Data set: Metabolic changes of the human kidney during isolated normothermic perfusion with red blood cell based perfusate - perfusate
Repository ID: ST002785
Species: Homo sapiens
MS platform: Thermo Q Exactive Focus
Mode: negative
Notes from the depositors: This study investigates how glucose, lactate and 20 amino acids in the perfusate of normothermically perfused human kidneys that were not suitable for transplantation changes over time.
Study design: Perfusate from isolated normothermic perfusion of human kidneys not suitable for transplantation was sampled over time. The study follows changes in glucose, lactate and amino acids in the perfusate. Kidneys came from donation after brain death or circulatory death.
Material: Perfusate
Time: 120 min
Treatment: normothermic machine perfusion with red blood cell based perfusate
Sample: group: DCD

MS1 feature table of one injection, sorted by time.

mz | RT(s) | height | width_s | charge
198.954 | 89 | 5.5e4 | 5 | -
270.088 | 89 | 5.5e4 | 13 | -
343.052 | 89 | 5.1e4 | 5 | -
74.990 | 89 | 5.0e4 | 4 | -
295.264 | 89 | 2.7e5 | 5 | 1
447.296 | 89 | 2.4e5 | 4 | -
232.000 | 89 | 2.2e5 | 14 | -
375.024 | 89 | 2.0e5 | 6 | 1
561.489 | 89 | 1.9e5 | 3 | 1
381.173 | 89 | 1.9e5 | 3 | 1
297.280 | 89 | 1.6e5 | 3 | -
301.060 | 89 | 1.5e5 | 5 | -
355.158 | 89 | 1.5e5 | 3 | -
100.933 | 89 | 1.4e5 | 7 | -
216.880 | 89 | 1.4e5 | 34 | -
433.012 | 89 | 1.4e5 | 4 | -
339.253 | 89 | 1.4e5 | 3 | -
305.239 | 89 | 1.3e5 | 6 | -
598.130 | 89 | 1.3e5 | 8 | -
172.991 | 89 | 1.2e5 | 10 | -
337.311 | 89 | 1.1e5 | 6 | -
358.992 | 89 | 1.1e5 | 4 | -
349.204 | 89 | 1.1e5 | 2 | -
507.121 | 89 | 1.1e5 | 6 | -
119.947 | 89 | 1.1e5 | 16 | -
495.300 | 89 | 1.0e5 | 3 | -
226.066 | 89 | 1.0e5 | 7 | -
357.068 | 89 | 1.0e5 | 7 | -
317.224 | 89 | 9.6e4 | 3 | -
325.238 | 89 | 8.8e4 | 5 | -
243.053 | 89 | 8.6e4 | 5 | -
383.189 | 89 | 8.6e4 | 3 | -
567.535 | 89 | 8.6e4 | 3 | -
344.269 | 89 | 8.5e4 | 4 | -
317.000 | 89 | 8.2e4 | 4 | -
399.220 | 89 | 7.9e4 | 4 | -
361.235 | 89 | 7.6e4 | 3 | -
357.937 | 89 | 7.2e4 | 5 | -
282.994 | 89 | 7.0e4 | 4 | -
303.145 | 89 | 6.4e4 | 6 | -
669.351 | 89 | 5.7e4 | 3 | -
150.002 | 89 | 5.5e4 | 7 | -
367.358 | 89 | 5.4e4 | 5 | -
570.349 | 89 | 5.3e4 | 1 | -
161.072 | 89 | 5.3e4 | 33 | -
539.505 | 89 | 2.5e5 | 2 | 1
421.281 | 89 | 2.4e5 | 2 | -
359.047 | 89 | 2.3e5 | 6 | 1
535.473 | 89 | 2.2e5 | 2 | -
279.614 | 89 | 1.9e5 | 2 | -
245.895 | 89 | 1.7e5 | 1 | -
357.013 | 89 | 1.7e5 | 6 | 1
361.287 | 89 | 1.7e5 | 2 | -
521.315 | 89 | 1.5e5 | 4 | -
431.033 | 89 | 1.4e5 | 6 | -
365.267 | 89 | 1.2e5 | 5 | -
449.312 | 89 | 1.2e5 | 2 | -
454.051 | 89 | 1.2e5 | 6 | -
150.009 | 89 | 1.1e5 | 7 | -
324.052 | 89 | 1.0e5 | 8 | -
672.147 | 89 | 1.0e5 | 8 | -
509.457 | 89 | 9.7e4 | 2 | -
542.318 | 89 | 9.4e4 | 3 | -
445.281 | 89 | 8.7e4 | 3 | -
585.487 | 89 | 8.3e4 | 3 | -
507.031 | 89 | 8.2e4 | 4 | -
441.394 | 89 | 7.8e4 | 2 | -
655.157 | 89 | 7.6e4 | 5 | -
417.322 | 89 | 7.0e4 | 11 | -
445.139 | 89 | 6.7e4 | 8 | -
197.030 | 89 | 6.5e4 | 4 | -
301.006 | 90 | 2.7e5 | 4 | -
380.032 | 90 | 1.7e5 | 3 | -
138.019 | 90 | 1.7e5 | 9 | -
249.186 | 90 | 1.4e5 | 3 | -
377.003 | 90 | 1.2e5 | 4 | -
446.085 | 90 | 1.1e5 | 17 | -
397.332 | 90 | 7.5e4 | 5 | -
317.036 | 90 | 7.2e4 | 3 | -
168.037 | 90 | 5.2e4 | 7 | -
317.054 | 90 | 2.6e5 | 3 | -
144.045 | 90 | 2.2e5 | 9 | -
226.181 | 90 | 2.2e5 | 5 | -
213.186 | 90 | 2.0e5 | 2 | -
420.418 | 90 | 1.9e5 | 2 | -
302.985 | 90 | 1.6e5 | 2 | -
509.604 | 90 | 1.4e5 | 2 | -
538.642 | 90 | 1.3e5 | 2 | -
349.352 | 90 | 1.3e5 | 2 | -
242.038 | 90 | 1.0e5 | 6 | -
237.149 | 90 | 8.7e4 | 2 | -
210.077 | 90 | 8.5e4 | 4 | -
155.071 | 90 | 7.9e4 | 5 | -
251.202 | 90 | 7.3e4 | 3 | -
173.082 | 90 | 6.5e4 | 3 | -
285.028 | 90 | 5.9e4 | 7 | -
238.343 | 90 | 2.3e5 | 2 | -
226.007 | 90 | 2.3e5 | 5 | -
183.139 | 90 | 2.0e5 | 2 | -
222.315 | 90 | 2.0e5 | 2 | -
508.743 | 90 | 1.9e5 | 1 | -
169.087 | 90 | 1.9e5 | 4 | -
463.342 | 90 | 1.7e5 | 2 | -
356.171 | 90 | 1.6e5 | 2 | -
449.364 | 90 | 1.6e5 | 2 | -
519.406 | 90 | 1.6e5 | 2 | -
197.155 | 90 | 1.5e5 | 2 | -
495.406 | 90 | 1.5e5 | 2 | -
143.071 | 90 | 1.5e5 | 3 | -
295.227 | 90 | 1.5e5 | 2 | -
248.080 | 90 | 1.5e5 | 2 | -
425.364 | 90 | 1.4e5 | 2 | -
575.467 | 90 | 1.4e5 | 2 | -
439.343 | 90 | 1.3e5 | 2 | -
299.370 | 90 | 1.3e5 | 2 | -
195.139 | 90 | 1.0e5 | 5 | -
335.367 | 90 | 1.0e5 | 2 | -
243.036 | 90 | 9.2e4 | 7 | -
229.181 | 90 | 9.1e4 | 2 | -
178.880 | 90 | 9.0e4 | 18 | -
370.169 | 90 | 8.7e4 | 2 | -
167.057 | 90 | 8.1e4 | 9 | -
221.154 | 90 | 8.0e4 | 1 | -
229.145 | 90 | 7.8e4 | 2 | -
137.024 | 90 | 6.5e4 | 4 | -
441.359 | 90 | 5.7e4 | 3 | -
217.144 | 90 | 5.7e4 | 3 | -
453.176 | 90 | 2.7e5 | 2 | -
199.134 | 90 | 2.6e5 | 2 | -
244.137 | 90 | 2.3e5 | 2 | 1
447.348 | 90 | 2.2e5 | 2 | -
311.223 | 90 | 2.2e5 | 2 | -
169.123 | 90 | 2.2e5 | 2 | -
215.129 | 90 | 2.1e5 | 2 | -
465.359 | 90 | 1.9e5 | 2 | 1
537.416 | 90 | 1.9e5 | 2 | -
213.150 | 90 | 1.9e5 | 2 | -
249.113 | 90 | 1.2e5 | 2 | -
215.165 | 90 | 1.1e5 | 2 | -
517.390 | 90 | 1.1e5 | 2 | -
591.463 | 90 | 1.1e5 | 2 | -
145.051 | 90 | 1.0e5 | 2 | -
155.108 | 90 | 9.8e4 | 2 | -
167.107 | 90 | 9.6e4 | 2 | -
187.097 | 90 | 9.3e4 | 4 | -
255.630 | 90 | 9.0e4 | 1 | -
308.060 | 90 | 8.6e4 | 14 | -
183.102 | 90 | 8.5e4 | 2 | -
243.196 | 90 | 8.0e4 | 1 | -
437.327 | 90 | 7.8e4 | 2 | -
221.131 | 90 | 7.6e4 | 1 | -
329.190 | 90 | 7.4e4 | 2 | -
156.895 | 90 | 5.2e4 | 5 | -
74.033 | 90 | 5.1e4 | 14 | -
445.332 | 91 | 2.8e5 | 2 | 1
113.097 | 91 | 2.4e5 | 3 | -
185.118 | 91 | 2.1e5 | 2 | -
173.118 | 91 | 1.3e5 | 2 | -
254.622 | 91 | 9.9e4 | 2 | -
75.009 | 91 | 8.9e4 | 9 | -
555.154 | 91 | 7.9e4 | 8 | -
343.212 | 91 | 7.8e4 | 2 | -
483.369 | 91 | 7.4e4 | 2 | -
577.483 | 91 | 6.9e4 | 2 | -
315.181 | 91 | 6.7e4 | 2 | -
159.894 | 91 | 6.1e4 | 6 | -
233.039 | 91 | 5.7e4 | 2 | -
211.097 | 91 | 5.5e4 | 2 | -
160.893 | 91 | 5.3e4 | 5 | -
348.104 | 91 | 5.1e4 | 16 | -
206.929 | 91 | 4.5e4 | 3 | -
172.098 | 91 | 4.5e4 | 14 | -
348.095 | 91 | 2.7e5 | 16 | -
183.015 | 91 | 1.9e5 | 4 | -
96.976 | 91 | 9.0e4 | 6 | -
185.082 | 91 | 7.4e4 | 14 | -
242.872 | 91 | 4.0e4 | 6 | -
147.066 | 92 | 6.7e4 | 12 | -
234.872 | 92 | 6.0e4 | 7 | -
173.072 | 92 | 5.8e4 | 24 | -
117.019 | 92 | 5.4e4 | 16 | -
148.906 | 92 | 5.3e4 | 12 | -
142.996 | 92 | 3.3e4 | 14 | -
99.006 | 92 | 1.6e5 | 15 | -
98.972 | 92 | 5.8e4 | 4 | -
236.870 | 92 | 3.8e4 | 6 | -
123.902 | 93 | 2.6e5 | 17 | -
125.900 | 93 | 1.0e5 | 9 | -
235.953 | 93 | 5.3e4 | 10 | -
100.986 | 93 | 3.1e4 | 10 | -
137.036 | 93 | 1.1e5 | 16 | -
123.989 | 93 | 6.1e4 | 17 | -
164.056 | 93 | 4.0e4 | 18 | -
186.077 | 93 | 8.3e4 | 16 | -
83.025 | 93 | 4.9e4 | 10 | -
169.025 | 93 | 4.7e4 | 13 | -
214.047 | 93 | 4.7e4 | 7 | -
123.027 | 93 | 4.5e4 | 10 | -
235.974 | 94 | 9.9e4 | 15 | -
370.060 | 94 | 8.2e4 | 22 | -
238.870 | 94 | 7.2e4 | 7 | -
147.946 | 94 | 6.1e4 | 12 | -
145.098 | 94 | 4.4e4 | 9 | -
304.078 | 94 | 6.1e4 | 6 | -
254.961 | 94 | 3.3e4 | 14 | -
171.831 | 94 | 3.6e4 | 4 | -
244.897 | 94 | 3.5e4 | 11 | -
167.983 | 94 | 3.3e4 | 14 | -
146.908 | 95 | 1.1e5 | 12 | -
232.979 | 95 | 4.2e4 | 15 | -
172.040 | 96 | 3.5e4 | 21 | -
199.824 | 96 | 4.6e4 | 8 | -
368.081 | 96 | 1.5e5 | 15 | -
247.990 | 96 | 1.1e5 | 13 | -
130.087 | 96 | 9.7e4 | 30 | -
179.918 | 96 | 7.8e4 | 12 | -
181.917 | 96 | 4.1e4 | 10 | -
169.849 | 96 | 3.1e4 | 10 | -
428.103 | 97 | 7.9e4 | 15 | -
201.822 | 97 | 5.7e4 | 11 | -
113.097 | 97 | 2.3e5 | 8 | 1
160.914 | 97 | 4.8e4 | 16 | -
203.129 | 97 | 3.0e4 | 23 | -
142.917 | 98 | 6.6e4 | 19 | -
255.055 | 98 | 3.4e4 | 8 | -
159.869 | 98 | 7.8e4 | 15 | -
163.076 | 98 | 3.7e4 | 8 | -
158.913 | 98 | 3.5e4 | 14 | -
124.040 | 98 | 3.1e4 | 17 | -
101.024 | 99 | 1.3e5 | 20 | -
121.039 | 99 | 1.1e5 | 26 | -
197.031 | 99 | 3.6e4 | 7 | -
188.075 | 99 | 3.4e4 | 7 | -
490.177 | 99 | 3.3e4 | 8 | -
119.069 | 99 | 3.3e4 | 14 | -
242.176 | 99 | 1.4e5 | 8 | -
224.096 | 99 | 3.1e4 | 16 | -
268.031 | 99 | 3.1e4 | 8 | -
103.040 | 99 | 1.7e5 | 19 | -
236.971 | 99 | 1.0e5 | 18 | -
163.008 | 99 | 3.2e4 | 24 | -
180.813 | 100 | 1.1e5 | 12 | -
180.999 | 100 | 5.1e4 | 14 | -
115.004 | 100 | 1.9e5 | 20 | -
181.009 | 100 | 6.7e4 | 14 | -
143.991 | 100 | 3.6e4 | 13 | -
156.991 | 100 | 2.5e5 | 26 | -
178.815 | 100 | 2.3e5 | 13 | -
127.001 | 100 | 2.3e5 | 20 | -
176.817 | 100 | 1.4e5 | 12 | -
113.022 | 100 | 1.2e5 | 15 | -
85.029 | 100 | 5.8e4 | 23 | -
125.900 | 101 | 7.3e4 | 2 | -
145.087 | 101 | 5.1e4 | 10 | -
147.005 | 101 | 4.3e4 | 18 | -
101.981 | 101 | 4.2e4 | 13 | -
135.047 | 101 | 5.7e4 | 26 | -
129.019 | 102 | 1.8e5 | 25 | -
127.040 | 102 | 9.6e4 | 10 | -
92.034 | 102 | 7.7e4 | 32 | -
217.878 | 102 | 5.3e4 | 6 | -
300.094 | 102 | 3.4e4 | 16 | -
174.059 | 103 | 7.8e4 | 7 | -
168.999 | 103 | 5.9e4 | 8 | -
105.019 | 103 | 5.7e4 | 32 | -
223.020 | 103 | 5.4e4 | 14 | -
125.900 | 103 | 6.0e4 | 3 | -
190.859 | 104 | 1.5e5 | 7 | -
360.115 | 104 | 8.7e4 | 17 | -
119.000 | 104 | 3.4e4 | 20 | -
162.982 | 104 | 5.0e4 | 27 | -
192.856 | 104 | 9.1e4 | 7 | -
243.135 | 104 | 3.4e4 | 18 | -
136.863 | 105 | 1.6e5 | 17 | -
167.837 | 105 | 1.5e5 | 10 | -
220.873 | 105 | 1.0e5 | 6 | -
171.831 | 105 | 9.9e4 | 9 | -
229.119 | 105 | 5.7e4 | 14 | -
247.892 | 105 | 4.9e4 | 6 | -
208.935 | 105 | 3.3e4 | 7 | -
169.834 | 105 | 1.8e5 | 10 | -
213.784 | 105 | 3.8e4 | 10 | -
143.868 | 106 | 5.6e4 | 7 | -
193.854 | 106 | 2.3e5 | 7 | -
233.811 | 106 | 4.4e4 | 10 | -
148.970 | 106 | 3.2e4 | 24 | -
125.900 | 107 | 7.0e4 | 3 | -
118.005 | 107 | 4.6e4 | 24 | -
237.804 | 107 | 3.1e4 | 10 | -
209.949 | 107 | 3.0e4 | 7 | -
235.809 | 107 | 6.0e4 | 10 | -
195.851 | 107 | 4.3e4 | 7 | -
125.900 | 108 | 4.9e4 | 3 | -
111.020 | 109 | 1.1e5 | 130 | -
162.913 | 109 | 3.2e4 | 22 | -
125.900 | 110 | 4.2e4 | 3 | -
155.866 | 110 | 3.5e4 | 8 | -
138.890 | 110 | 5.0e4 | 10 | -
137.072 | 111 | 4.2e4 | 18 | -
180.078 | 111 | 5.1e4 | 15 | -
131.062 | 111 | 3.4e4 | 16 | -
153.868 | 112 | 5.4e4 | 8 | -
333.131 | 112 | 3.1e4 | 12 | -
208.921 | 112 | 5.1e4 | 10 | -
180.842 | 113 | 9.5e4 | 13 | -
125.900 | 113 | 3.1e4 | 2 | -
137.892 | 113 | 2.4e5 | 10 | -
178.844 | 113 | 8.7e4 | 14 | -
192.078 | 113 | 4.0e4 | 16 | -
208.790 | 113 | 3.6e4 | 11 | -
177.905 | 114 | 5.9e4 | 14 | -
194.093 | 114 | 4.4e4 | 13 | -
204.924 | 114 | 3.1e4 | 9 | -
216.854 | 115 | 2.4e5 | 14 | -
407.033 | 115 | 6.0e4 | 18 | -
74.962 | 115 | 3.4e4 | 7 | -
116.972 | 115 | 2.5e5 | 11 | -
176.983 | 115 | 2.0e5 | 5 | -
152.939 | 115 | 1.1e5 | 6 | -
232.979 | 115 | 9.0e4 | 5 | -
336.071 | 115 | 8.8e4 | 8 | -
154.947 | 115 | 8.6e4 | 5 | -
113.926 | 115 | 8.1e4 | 9 | -
128.950 | 115 | 8.0e4 | 8 | -
186.973 | 115 | 7.5e4 | 3 | -
173.957 | 115 | 7.4e4 | 5 | -
344.037 | 115 | 6.7e4 | 4 | -
95.980 | 115 | 6.6e4 | 8 | -
368.082 | 115 | 6.2e4 | 5 | -
288.075 | 115 | 5.6e4 | 9 | -
176.884 | 115 | 4.6e4 | 10 | -
319.152 | 115 | 4.6e4 | 24 | -
174.955 | 115 | 4.0e4 | 5 | -
364.056 | 115 | 3.9e4 | 6 | -
150.002 | 115 | 3.6e4 | 24 | -
404.058 | 115 | 3.5e4 | 4 | -
154.936 | 115 | 3.5e4 | 6 | -
381.016 | 115 | 3.2e4 | 2 | -
166.983 | 115 | 2.5e5 | 9 | -
201.906 | 115 | 8.5e4 | 11 | -
118.969 | 115 | 8.0e4 | 11 | -
428.103 | 115 | 6.2e4 | 5 | -
287.082 | 115 | 5.5e4 | 7 | -
254.961 | 115 | 5.1e4 | 5 | -
357.937 | 115 | 3.8e4 | 10 | -
133.923 | 116 | 3.3e4 | 6 | -
151.043 | 117 | 1.6e5 | 27 | -
100.933 | 117 | 1.5e5 | 8 | -
131.944 | 117 | 1.4e5 | 9 | -
223.020 | 117 | 8.8e4 | 5 | -
76.970 | 117 | 6.9e4 | 8 | -
239.129 | 117 | 6.3e4 | 7 | -
96.977 | 117 | 4.4e4 | 8 | -
255.091 | 117 | 6.4e4 | 6 | -
179.902 | 117 | 4.4e4 | 14 | -
221.067 | 117 | 3.1e4 | 7 | -
253.111 | 117 | 3.0e4 | 5 | -
140.986 | 117 | 1.1e5 | 10 | -
168.999 | 117 | 1.0e5 | 9 | -
169.012 | 117 | 3.6e4 | 5 | -
201.066 | 117 | 3.0e4 | 4 | -
217.034 | 118 | 1.3e5 | 6 | -
180.033 | 118 | 6.3e4 | 7 | -
136.991 | 118 | 5.1e4 | 7 | -
207.012 | 118 | 5.0e4 | 7 | -
205.160 | 118 | 1.9e5 | 14 | -
136.028 | 118 | 6.9e4 | 8 | -
224.077 | 118 | 5.1e4 | 7 | -
241.106 | 118 | 4.7e4 | 3 | -
194.987 | 118 | 3.8e4 | 8 | -
339.199 | 118 | 2.7e5 | 8 | -
120.035 | 118 | 1.2e5 | 8 | -
422.117 | 118 | 6.6e4 | 7 | -
249.099 | 118 | 5.7e4 | 7 | -
381.373 | 119 | 6.3e4 | 4 | -
110.976 | 119 | 6.1e4 | 8 | -
99.926 | 119 | 5.1e4 | 10 | -
235.974 | 119 | 5.0e4 | 7 | -
231.019 | 119 | 4.0e4 | 5 | -
229.020 | 119 | 3.6e4 | 8 | -
309.280 | 119 | 2.0e5 | 3 | 1
363.251 | 119 | 2.0e5 | 3 | 1
222.080 | 119 | 1.4e5 | 7 | -
339.326 | 119 | 7.7e4 | 3 | -
329.248 | 119 | 5.6e4 | 2 | -
353.342 | 119 | 4.3e4 | 3 | -
343.265 | 119 | 2.8e5 | 3 | 1
136.034 | 119 | 2.4e5 | 8 | -
365.267 | 119 | 2.2e5 | 3 | 1
327.233 | 119 | 1.9e5 | 3 | 1
367.358 | 119 | 1.7e5 | 4 | 1
213.964 | 119 | 1.6e5 | 7 | -
339.208 | 119 | 1.4e5 | 2 | -
305.248 | 119 | 1.4e5 | 3 | -
307.264 | 119 | 1.2e5 | 3 | -
295.264 | 119 | 9.9e4 | 3 | -
171.012 | 119 | 9.8e4 | 4 | -
395.389 | 119 | 7.9e4 | 3 | -
297.280 | 119 | 7.0e4 | 3 | -
399.220 | 119 | 7.0e4 | 2 | -
